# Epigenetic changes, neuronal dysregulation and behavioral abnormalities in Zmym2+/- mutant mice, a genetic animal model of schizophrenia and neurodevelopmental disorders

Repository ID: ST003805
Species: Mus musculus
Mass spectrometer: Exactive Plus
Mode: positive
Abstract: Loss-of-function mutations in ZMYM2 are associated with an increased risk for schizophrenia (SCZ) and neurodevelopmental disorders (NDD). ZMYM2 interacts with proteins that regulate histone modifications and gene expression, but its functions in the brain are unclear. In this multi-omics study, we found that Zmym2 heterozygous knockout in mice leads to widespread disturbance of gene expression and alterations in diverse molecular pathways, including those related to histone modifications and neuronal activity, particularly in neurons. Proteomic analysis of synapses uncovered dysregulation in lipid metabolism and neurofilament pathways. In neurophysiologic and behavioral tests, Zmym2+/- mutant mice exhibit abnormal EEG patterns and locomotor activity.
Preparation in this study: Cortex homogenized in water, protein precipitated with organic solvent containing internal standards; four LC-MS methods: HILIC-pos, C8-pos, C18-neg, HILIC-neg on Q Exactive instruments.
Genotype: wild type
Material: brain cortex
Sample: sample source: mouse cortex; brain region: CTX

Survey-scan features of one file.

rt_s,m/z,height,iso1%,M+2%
802,252.046,4.9e5,-,-
802,304.285,2.3e5,-,-
802,360.324,2.1e5,-,-
802,422.327,2.0e5,-,-
802,329.160,1.2e5,-,-
802,934.881,1.1e5,74,-
802,284.332,7.6e4,-,-
802,330.969,7.4e4,-,-
802,939.837,9.7e4,58,-
803,329.006,8.9e4,-,-
804,245.132,1.7e5,-,-
804,400.936,8.9e4,-,-
804,319.928,7.4e4,-,-
804,242.212,9.2e4,-,-
804,370.925,1.3e5,-,-
804,388.255,7.6e4,-,-
805,922.881,1.3e5,-,-
806,220.167,1.1e5,-,-
806,923.885,8.1e4,-,-
806,245.267,7.7e4,-,-
806,927.837,1.1e5,49,-
807,245.051,9.1e4,-,-
808,316.954,2.4e5,-,-
809,312.058,1.9e5,19,-
810,414.952,9.0e4,-,-
810,429.241,1.4e5,-,-
811,236.084,9.8e4,-,-
811,242.949,8.9e4,-,-
812,230.248,1.1e5,-,-
812,262.982,1.0e5,-,-
813,278.977,1.6e5,-,-
813,304.059,1.0e5,-,-
813,434.170,1.2e5,-,-
813,364.908,9.5e4,-,-
814,413.267,3.3e5,-,-
814,402.358,1.4e5,-,-
814,220.934,1.2e5,-,-
814,311.098,7.2e4,-,-
815,236.062,7.2e4,-,-
815,360.980,7.6e4,-,-
